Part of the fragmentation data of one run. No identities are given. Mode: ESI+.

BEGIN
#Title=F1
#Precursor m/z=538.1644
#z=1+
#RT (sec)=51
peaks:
147.0652	0.070
149.0447	0.963
150.0428	0.090
151.0416	0.255
167.0556	0.179
221.0837	0.136
223.0695	0.078
281.0509	0.708
282.0515	0.310
283.0481	0.753
299.0615	0.786
300.0623	0.308
301.0586	1.000
328.9639	0.091
343.0171	0.128
344.9767	0.104
345.9763	0.098
346.9738	0.342
361.0253	0.218
415.0341	0.147
416.0382	0.162
417.0343	0.860
END

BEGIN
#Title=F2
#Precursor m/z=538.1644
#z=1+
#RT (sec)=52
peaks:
281.0358	0.092
282.0264	0.047
283.0906	0.104
505.1335	0.339
520.5477	0.084
521.1816	1.000
END

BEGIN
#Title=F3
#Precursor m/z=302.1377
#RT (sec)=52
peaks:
214.0644	0.124
229.0477	0.114
231.0635	1.000
231.0896	0.058
242.0997	0.101
242.1108	0.098
268.0862	0.056
278.7992	0.047
296.8104	0.051
300.1011	0.458
302.1377	0.509
END

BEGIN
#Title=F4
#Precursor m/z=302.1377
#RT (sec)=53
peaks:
231.0231	1.000
239.0931	0.037
241.8487	0.109
256.9660	0.055
258.0294	0.036
259.1482	0.138
260.9616	0.094
273.2252	0.040
284.1706	0.059
285.1974	0.109
300.1351	0.079
END

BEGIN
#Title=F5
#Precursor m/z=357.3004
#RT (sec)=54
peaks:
115.0225	0.369
132.9233	0.180
180.9801	0.109
227.0531	0.239
245.0564	1.000
266.9477	0.041
268.0092	0.067
269.0993	0.072
273.1994	0.033
286.1371	0.082
294.1215	0.065
297.0220	0.171
297.9965	0.068
311.0467	0.036
312.0958	0.127
313.0886	0.122
315.0350	0.037
315.8240	0.557
316.7957	0.181
339.2510	0.101
340.1780	0.217
348.8876	0.054
END

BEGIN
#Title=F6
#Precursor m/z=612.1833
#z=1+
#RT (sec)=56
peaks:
149.0447	0.230
221.0839	0.328
222.0844	0.118
223.0809	0.093
239.0944	0.132
241.0918	0.070
281.0508	0.134
282.0499	0.062
283.0486	0.111
285.0092	0.303
286.0084	0.115
287.0072	0.256
299.0614	0.164
300.0635	0.096
301.0576	0.134
346.9738	0.054
355.0692	0.684
356.0708	0.401
357.0674	1.000
402.9843	0.174
417.0344	0.090
420.9898	0.071
END

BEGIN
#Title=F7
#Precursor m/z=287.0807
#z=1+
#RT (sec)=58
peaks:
97.0051	0.040
177.0675	1.000
205.0481	0.301
225.0143	0.037
227.0301	0.074
287.0812	0.407
END

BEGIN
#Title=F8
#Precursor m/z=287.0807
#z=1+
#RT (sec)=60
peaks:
125.0590	0.054
176.9959	1.000
177.8809	0.031
198.9751	0.031
204.9830	0.544
227.0356	0.690
241.2956	0.055
243.0009	0.150
243.7240	0.045
244.9890	0.060
246.0209	0.132
259.2954	0.046
269.1288	0.326
270.1266	0.272
277.7020	0.050
END

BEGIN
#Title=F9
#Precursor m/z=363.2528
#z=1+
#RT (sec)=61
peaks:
99.0939	0.370
148.9588	0.159
204.9532	0.408
247.0902	1.000
265.1571	0.181
275.1353	0.031
281.0262	0.032
303.0440	0.043
304.0125	0.045
305.1957	0.038
306.2654	0.031
318.7318	0.257
319.8952	0.066
321.9235	0.033
322.8607	0.047
331.8815	0.030
345.2969	0.155
346.2446	0.052
END

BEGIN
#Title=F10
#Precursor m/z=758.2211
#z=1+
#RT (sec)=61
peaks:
149.0447	0.592
166.2084	0.066
167.0551	0.145
198.1801	0.057
221.0841	0.428
223.0645	0.065
225.0431	0.294
239.0949	0.209
281.0508	0.863
285.0114	0.129
299.0615	1.000
341.0176	0.601
344.9780	0.192
355.0692	0.430
359.0277	0.730
415.0355	0.601
429.0896	0.102
473.3557	0.061
631.5525	0.057
END

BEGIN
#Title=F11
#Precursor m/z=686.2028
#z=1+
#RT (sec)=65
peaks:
341.0709	0.138
342.0020	0.041
342.9863	0.104
355.0866	0.109
356.2172	0.036
357.1462	0.115
371.1121	0.068
429.1071	0.479
430.1177	0.337
431.1116	1.000
447.0322	0.041
623.6636	0.040
637.4667	0.035
653.1602	0.042
668.3869	0.060
669.4438	0.064
END

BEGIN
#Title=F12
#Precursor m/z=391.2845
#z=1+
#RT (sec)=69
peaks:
71.0577	0.118
113.0874	0.421
148.9227	1.000
167.0310	0.219
260.9837	0.293
279.1257	0.963
279.8693	0.036
373.2079	0.042
END

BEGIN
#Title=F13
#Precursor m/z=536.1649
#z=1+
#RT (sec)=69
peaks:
147.0656	0.046
149.0448	0.554
167.0553	0.110
221.0841	0.116
223.0634	0.107
225.0427	0.033
239.0943	0.051
281.0511	0.782
299.0616	1.000
326.9653	0.058
341.0175	0.105
344.9762	0.219
359.0284	0.166
415.0364	0.452
END

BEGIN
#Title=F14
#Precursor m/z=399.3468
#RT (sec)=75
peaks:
111.0545	0.053
128.9390	0.143
255.1745	1.000
273.1270	0.268
299.1767	0.125
339.2033	0.044
357.9655	0.060
381.3239	0.093
END

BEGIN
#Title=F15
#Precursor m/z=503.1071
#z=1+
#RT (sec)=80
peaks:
221.0963	0.169
253.1059	0.073
279.1774	0.082
281.0892	1.000
298.7785	0.122
300.1164	0.093
335.0697	0.077
338.9960	0.075
398.4383	0.108
415.0558	0.486
420.8366	0.066
424.8794	0.066
431.9182	0.112
440.3767	0.298
444.6981	0.160
449.3908	0.094
457.4716	0.123
458.2018	0.144
461.7755	0.164
485.4128	0.771
486.3689	0.301
494.8523	0.127
END

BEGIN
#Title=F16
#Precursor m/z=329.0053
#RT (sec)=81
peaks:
98.9842	1.000
174.9920	0.226
176.9889	0.112
251.0005	0.030
END

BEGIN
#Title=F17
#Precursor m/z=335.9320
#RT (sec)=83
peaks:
141.0409	0.052
273.1439	0.052
276.2189	0.063
276.9549	0.178
291.0744	0.130
294.1611	0.041
294.9072	1.000
307.7285	0.044
313.0808	0.034
317.3057	0.111
318.2660	0.103
319.0540	0.035
END

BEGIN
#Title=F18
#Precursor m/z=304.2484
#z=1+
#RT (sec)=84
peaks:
183.0693	0.068
187.2292	0.073
198.2441	0.068
206.0311	0.097
215.1403	0.126
217.8979	0.071
233.0454	1.000
241.1444	0.151
244.1025	0.331
244.9569	0.110
245.9229	0.090
248.2466	0.167
259.1730	0.142
259.9360	0.377
261.0316	0.102
262.1455	0.098
262.9529	0.280
281.7157	0.074
286.1230	0.360
287.1260	0.509
296.3016	0.062
302.0686	0.114
END

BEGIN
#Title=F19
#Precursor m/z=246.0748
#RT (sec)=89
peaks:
158.0223	0.073
186.0535	0.143
201.0167	0.093
203.0324	1.000
246.0748	0.658
END

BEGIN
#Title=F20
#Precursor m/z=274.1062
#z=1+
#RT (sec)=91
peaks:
98.9753	0.213
159.0063	0.036
159.0424	0.033
171.0170	0.034
201.0165	0.339
203.0322	1.000
214.0844	0.073
231.0632	0.040
274.1053	0.068
END

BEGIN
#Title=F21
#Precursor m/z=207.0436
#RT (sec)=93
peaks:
97.1357	0.037
99.1017	0.052
109.0255	0.078
131.0145	0.082
135.0670	0.078
147.0678	0.282
149.1168	0.230
151.0384	0.102
161.0975	0.192
162.9574	0.185
165.0129	0.031
166.0679	1.000
179.1638	0.233
189.1850	0.427
190.0089	0.060
END

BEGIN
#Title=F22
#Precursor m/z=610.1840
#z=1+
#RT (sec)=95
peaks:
149.0448	0.165
221.0841	0.278
239.0947	0.120
266.9983	0.049
281.0511	0.150
285.0097	0.292
299.0617	0.200
344.9760	0.058
355.0698	1.000
400.9842	0.127
415.0368	0.105
418.9954	0.062
END

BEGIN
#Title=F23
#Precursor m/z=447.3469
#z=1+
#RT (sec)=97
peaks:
85.1000	0.154
99.1125	0.171
141.0321	0.647
148.9763	0.044
167.0647	0.032
289.0099	1.000
307.1114	0.358
343.0438	0.085
402.2025	0.035
431.0461	0.686
END

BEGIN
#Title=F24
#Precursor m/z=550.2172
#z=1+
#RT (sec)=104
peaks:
147.0648	0.038
149.0449	0.396
167.0564	0.061
221.0842	1.000
225.0428	0.512
239.0948	0.462
281.0509	0.185
295.1027	0.263
299.0619	0.244
355.0716	0.066
369.1214	0.118
END

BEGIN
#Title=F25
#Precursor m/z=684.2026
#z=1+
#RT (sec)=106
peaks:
149.0448	0.338
167.0558	0.063
221.0843	0.427
223.0625	0.059
225.0426	0.314
239.0945	0.181
281.0500	0.101
285.0096	0.208
299.0617	0.180
341.0177	0.637
355.0695	0.610
359.0285	1.000
400.9846	0.114
418.9953	0.054
429.0894	0.326
475.0036	0.048
598.2293	0.031
END

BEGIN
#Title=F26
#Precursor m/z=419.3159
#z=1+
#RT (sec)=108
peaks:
127.0236	0.441
149.0166	0.104
269.0729	0.035
275.0314	1.000
293.1375	0.364
354.3655	0.031
356.2471	0.050
374.2435	0.052
375.1136	0.051
377.0901	0.037
377.7337	0.073
401.2684	0.069
402.0131	0.067
END

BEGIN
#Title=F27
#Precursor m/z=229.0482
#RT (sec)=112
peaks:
89.1224	0.278
97.0760	0.193
103.0533	0.221
117.1088	0.179
130.1052	0.184
141.0265	0.314
143.0176	0.176
155.1314	0.639
157.1166	0.801
158.1729	0.108
169.0330	0.309
169.9724	0.179
171.9427	0.223
173.1913	0.105
183.2269	0.259
185.0320	0.125
186.9685	0.172
188.1092	0.966
193.1891	0.136
194.1326	0.107
211.2022	1.000
212.1034	0.825
END

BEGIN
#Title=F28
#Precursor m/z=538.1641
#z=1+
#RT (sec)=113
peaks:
147.0654	0.099
149.0448	0.933
150.0437	0.115
151.0414	0.276
167.0551	0.138
221.0838	0.097
223.0635	0.110
239.0929	0.083
281.0509	0.730
282.0514	0.324
283.0481	0.818
299.0617	0.899
300.0616	0.353
301.0587	1.000
328.9637	0.079
343.0163	0.112
344.9764	0.141
346.9738	0.271
361.0264	0.232
415.0354	0.152
416.0363	0.134
417.0347	0.808
END

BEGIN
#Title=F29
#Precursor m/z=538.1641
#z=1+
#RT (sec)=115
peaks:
281.0481	0.064
283.0009	0.114
505.1271	0.325
521.1230	1.000
END

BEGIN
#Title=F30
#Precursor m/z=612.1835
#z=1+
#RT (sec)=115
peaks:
149.0448	0.241
167.0549	0.051
221.0837	0.340
222.0849	0.095
223.0807	0.084
239.0943	0.137
240.0955	0.045
281.0507	0.123
282.0502	0.063
283.0489	0.097
285.0096	0.242
286.0083	0.088
287.0061	0.201
299.0618	0.171
300.0601	0.056
301.0589	0.126
355.0699	0.645
356.0708	0.377
357.0675	1.000
402.9824	0.155
417.0342	0.091
420.9912	0.052
END

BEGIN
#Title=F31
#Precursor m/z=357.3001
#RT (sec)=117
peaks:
114.9568	0.332
132.9909	0.167
227.1560	0.196
245.1379	0.934
269.0671	0.034
294.3581	0.037
299.0292	0.031
301.2472	0.053
312.2935	0.099
313.1133	0.032
315.7914	1.000
316.8694	0.270
321.2176	0.041
339.3324	0.137
340.2381	0.151
END

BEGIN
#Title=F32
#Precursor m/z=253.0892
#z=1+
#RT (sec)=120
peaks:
125.1516	0.032
143.0950	0.030
151.0836	0.044
175.0104	0.038
193.1639	0.053
195.0994	0.135
197.1707	0.141
207.1733	0.081
208.8913	0.215
211.0521	0.160
211.8877	0.047
217.1342	0.189
235.1436	1.000
235.9404	0.049
END

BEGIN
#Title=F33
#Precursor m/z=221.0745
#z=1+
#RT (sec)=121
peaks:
137.0025	0.095
161.0247	0.307
161.9995	0.058
175.9980	0.135
178.9853	1.000
179.8888	0.050
203.0275	0.099
END

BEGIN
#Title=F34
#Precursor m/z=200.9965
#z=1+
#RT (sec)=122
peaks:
100.9568	0.094
115.9804	0.069
118.9674	0.170
125.9722	0.059
133.9908	0.077
136.9541	0.058
139.9878	0.048
140.9958	0.057
142.0035	0.234
157.0270	0.414
159.0063	0.183
159.9700	1.000
160.0137	0.141
170.0098	0.056
173.9932	0.067
175.0375	0.045
177.9805	0.277
185.0329	0.052
END

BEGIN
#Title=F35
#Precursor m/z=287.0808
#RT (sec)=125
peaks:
177.0262	1.000
204.9892	0.075
224.9693	0.045
227.1096	0.125
229.0481	0.058
231.2682	0.035
241.1653	0.035
242.2464	0.064
243.0578	0.050
269.1809	0.251
270.1837	0.180
END

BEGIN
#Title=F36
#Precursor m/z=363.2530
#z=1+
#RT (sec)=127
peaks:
99.0761	0.311
148.9936	0.148
247.1057	1.000
265.1863	0.170
318.2502	0.039
321.8829	0.111
345.2168	0.125
346.0162	0.038
END

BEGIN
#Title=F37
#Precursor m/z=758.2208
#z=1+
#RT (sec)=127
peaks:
117.1339	0.052
149.0448	0.799
167.0560	0.118
173.8350	0.052
187.1031	0.057
191.0286	0.057
213.1664	0.053
221.0839	0.339
225.0428	0.350
239.0945	0.186
270.2107	0.067
281.0508	0.671
281.3303	0.059
285.0087	0.108
299.0619	1.000
312.2394	0.052
341.0178	0.522
344.9744	0.240
355.0689	0.388
359.0285	0.670
415.0368	0.430
467.0016	0.057
END

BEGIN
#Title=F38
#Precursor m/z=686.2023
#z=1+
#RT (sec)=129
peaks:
281.1571	0.044
341.0831	0.112
342.0504	0.044
343.1034	0.143
355.0981	0.325
356.0997	0.147
357.1516	0.124
365.1759	0.030
371.1373	0.051
429.0740	0.576
430.1414	0.516
431.1489	1.000
432.0645	0.045
447.1143	0.066
501.4921	0.038
588.4053	0.049
623.5239	0.065
653.2529	0.071
667.9827	0.105
669.0850	0.116
677.9457	0.036
END

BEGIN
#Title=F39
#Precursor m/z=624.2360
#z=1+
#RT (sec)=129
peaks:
144.9356	0.055
149.0446	0.448
173.8698	0.057
221.0842	1.000
225.0423	0.804
239.0946	0.286
246.2001	0.062
257.7126	0.065
263.1761	0.065
281.0507	0.214
295.1027	0.345
299.0609	0.223
318.1307	0.063
355.0710	0.091
369.1255	0.091
439.3427	0.112
474.2102	0.059
485.3878	0.069
516.3537	0.061
547.1185	0.063
END

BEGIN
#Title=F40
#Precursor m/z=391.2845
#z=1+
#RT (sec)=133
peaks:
113.0675	0.311
148.9601	1.000
167.0327	0.193
261.0445	0.257
279.0884	0.954
346.1856	0.034
END

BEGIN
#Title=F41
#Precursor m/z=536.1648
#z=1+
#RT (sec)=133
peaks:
147.0655	0.048
149.0448	0.609
167.0553	0.122
221.0840	0.136
223.0633	0.109
225.0430	0.037
239.0943	0.063
281.0511	0.826
299.0617	1.000
326.9654	0.068
341.0177	0.109
344.9761	0.233
359.0284	0.152
415.0365	0.488
503.1069	0.032
END

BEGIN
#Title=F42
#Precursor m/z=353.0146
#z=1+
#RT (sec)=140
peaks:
109.1281	0.070
123.1225	0.065
127.0443	0.076
149.1302	0.118
151.0881	0.081
175.0731	0.063
176.9934	0.064
222.7947	0.116
225.1855	0.104
237.1416	0.074
257.1409	0.073
265.1729	0.173
272.0873	0.067
275.2375	0.176
282.3382	0.080
289.1784	0.064
293.1856	0.101
311.8219	0.367
316.1245	0.082
317.3362	0.372
335.2877	1.000
336.3318	0.069
END

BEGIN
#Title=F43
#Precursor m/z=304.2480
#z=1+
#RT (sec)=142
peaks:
109.1021	0.041
113.1542	0.101
157.1956	0.054
182.9643	0.093
199.1091	0.064
220.1957	0.065
227.0305	0.050
233.0721	0.128
234.0692	0.046
241.1318	0.214
242.9446	0.036
244.1245	0.103
248.1939	0.053
258.9340	0.298
259.9180	0.208
261.0777	0.042
262.9755	0.372
276.2797	0.042
286.0516	0.307
287.1308	1.000
END

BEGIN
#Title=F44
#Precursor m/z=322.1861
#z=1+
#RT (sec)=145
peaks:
277.0433	1.000
278.1296	0.037
281.2256	0.049
304.1849	0.124
305.2151	0.188
END

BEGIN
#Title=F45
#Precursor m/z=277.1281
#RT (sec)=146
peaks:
100.0958	0.032
140.9611	0.032
148.9870	0.068
151.1637	0.037
191.0093	0.269
193.2281	0.106
202.9847	1.000
204.9852	0.207
206.0974	0.501
214.1676	0.110
217.1287	0.246
219.1658	0.076
221.1699	0.040
231.1423	0.297
233.0742	0.349
234.0695	0.108
235.2510	0.129
235.8855	0.307
236.9087	0.038
259.1442	0.293
259.9902	0.205
END

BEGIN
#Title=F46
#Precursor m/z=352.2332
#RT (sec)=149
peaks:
95.1238	0.054
97.0330	0.092
99.0327	0.118
101.0258	0.078
111.1245	0.158
113.1129	0.203
123.0363	0.109
130.9953	0.117
139.0752	0.077
181.1665	0.101
237.0276	0.056
255.2472	0.135
279.1089	0.194
289.0812	1.000
292.9639	0.065
307.2389	0.269
310.7018	0.145
311.8383	0.170
324.9043	0.050
332.6849	0.075
334.2070	0.923
335.2354	0.388
END

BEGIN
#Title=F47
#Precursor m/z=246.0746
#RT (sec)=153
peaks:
158.0221	0.069
186.0533	0.143
201.0164	0.102
203.0323	1.000
246.0746	0.640
END

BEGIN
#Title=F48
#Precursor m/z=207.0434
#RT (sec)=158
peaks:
109.0639	0.120
121.1197	0.158
137.0039	0.080
147.0685	0.327
151.0635	0.157
161.0203	0.051
163.0862	0.053
166.0602	0.538
189.1426	1.000
190.0898	0.316
END

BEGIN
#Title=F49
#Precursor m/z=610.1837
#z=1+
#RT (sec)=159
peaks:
149.0448	0.149
221.0841	0.264
225.0423	0.033
239.0945	0.116
266.9995	0.051
281.0511	0.146
285.0096	0.289
299.0616	0.172
344.9763	0.045
355.0696	1.000
400.9847	0.107
415.0369	0.094
418.9947	0.058
END

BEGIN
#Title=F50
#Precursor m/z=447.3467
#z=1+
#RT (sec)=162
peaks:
99.0605	0.177
141.0309	0.748
148.9408	0.060
289.0623	1.000
307.1753	0.369
342.9818	0.056
384.0703	0.066
402.2596	0.078
403.4315	0.036
429.2857	0.070
430.3339	0.226
431.1395	0.725
END

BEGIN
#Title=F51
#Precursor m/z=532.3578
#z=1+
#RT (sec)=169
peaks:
319.1097	0.048
375.1721	1.000
431.2345	0.796
487.2969	0.289
532.3553	0.053
END

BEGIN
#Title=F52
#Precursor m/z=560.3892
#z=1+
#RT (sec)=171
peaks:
283.2878	0.061
295.2696	0.065
313.2649	0.078
361.2985	0.080
362.2370	0.070
369.2031	0.078
403.2577	0.189
419.4289	0.062
435.4951	0.146
447.3061	0.064
451.3352	0.064
478.7092	0.107
479.4269	0.422
486.6511	0.088
487.4311	0.110
497.3259	1.000
498.4558	0.179
500.4595	0.075
515.2321	0.772
528.2764	0.094
542.2939	0.828
543.2651	0.424
END

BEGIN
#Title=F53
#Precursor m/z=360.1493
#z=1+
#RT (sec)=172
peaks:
203.0877	1.000
255.3151	0.032
297.2152	0.174
300.3341	0.036
314.1663	0.045
315.2008	0.411
318.2644	0.091
324.3351	0.053
325.2905	0.035
328.2403	0.045
342.2228	0.134
343.2845	0.088
END

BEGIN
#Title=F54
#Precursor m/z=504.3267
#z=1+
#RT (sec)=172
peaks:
319.1094	0.070
375.1723	1.000
403.2032	0.061
431.2348	0.621
487.2972	0.172
END

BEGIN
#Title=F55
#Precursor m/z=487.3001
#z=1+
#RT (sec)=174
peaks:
263.0464	0.106
319.1093	0.602
375.1721	1.000
END

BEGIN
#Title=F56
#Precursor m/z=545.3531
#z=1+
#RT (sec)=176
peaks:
373.1821	0.146
391.3871	0.118
392.3621	0.296
420.4296	0.672
433.2238	0.106
446.1604	0.156
449.3621	0.116
457.4656	0.141
464.4766	0.406
481.4008	0.129
482.4009	0.928
485.3031	0.172
489.1188	0.356
499.3663	0.152
500.3708	0.889
501.3824	0.126
509.3259	0.167
510.3707	0.246
513.4479	0.153
527.2685	1.000
528.2881	0.792
537.3395	0.223
END

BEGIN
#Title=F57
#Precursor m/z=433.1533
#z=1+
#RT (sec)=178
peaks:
158.9977	0.031
215.1069	0.117
223.0531	0.114
244.9733	0.123
271.2057	0.031
279.0876	0.341
321.0345	0.365
335.1673	0.168
376.3255	0.039
377.0984	1.000
377.7034	0.071
415.2932	0.046
END

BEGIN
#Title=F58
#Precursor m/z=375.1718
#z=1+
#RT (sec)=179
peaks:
263.0467	0.498
319.1095	1.000
375.1722	0.511
END

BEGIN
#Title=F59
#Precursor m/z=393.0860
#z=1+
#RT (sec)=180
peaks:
141.0698	0.040
151.0153	0.052
163.0154	0.104
175.0153	0.067
227.0463	0.030
239.0468	0.060
337.0235	1.000
393.0864	0.406
END

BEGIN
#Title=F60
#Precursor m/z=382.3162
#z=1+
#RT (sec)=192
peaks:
103.0754	1.000
119.0703	0.043
185.0979	0.243
338.1894	0.066
END

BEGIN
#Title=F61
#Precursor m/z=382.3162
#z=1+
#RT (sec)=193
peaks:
103.0061	1.000
175.0669	0.549
336.3313	0.037
337.1908	0.203
338.1632	0.117
347.2480	0.033
364.2025	0.281
365.2621	0.094
END

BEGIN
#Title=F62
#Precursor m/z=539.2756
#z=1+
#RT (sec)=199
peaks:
281.0249	0.050
282.0314	0.130
283.0290	0.046
284.0344	0.091
311.1739	0.092
385.1787	0.101
458.4270	0.051
465.3439	0.116
468.2701	0.038
476.2944	0.056
477.4445	0.042
479.4193	0.044
494.2819	0.083
495.1047	0.038
504.4750	0.079
506.0942	0.466
507.2270	0.035
509.1519	0.043
516.8681	0.068
521.2735	0.390
522.1147	1.000
531.1570	0.064
END

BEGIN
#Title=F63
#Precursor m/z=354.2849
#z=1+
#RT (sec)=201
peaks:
103.0645	1.000
175.0522	0.696
309.2026	0.070
318.2311	0.051
336.3275	0.200
337.1918	0.380
END

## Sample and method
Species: Mus musculus
MS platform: LTQ Orbitrap Velos Pro
Method: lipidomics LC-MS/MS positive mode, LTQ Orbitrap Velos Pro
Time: 4 days
Material: lung
Study: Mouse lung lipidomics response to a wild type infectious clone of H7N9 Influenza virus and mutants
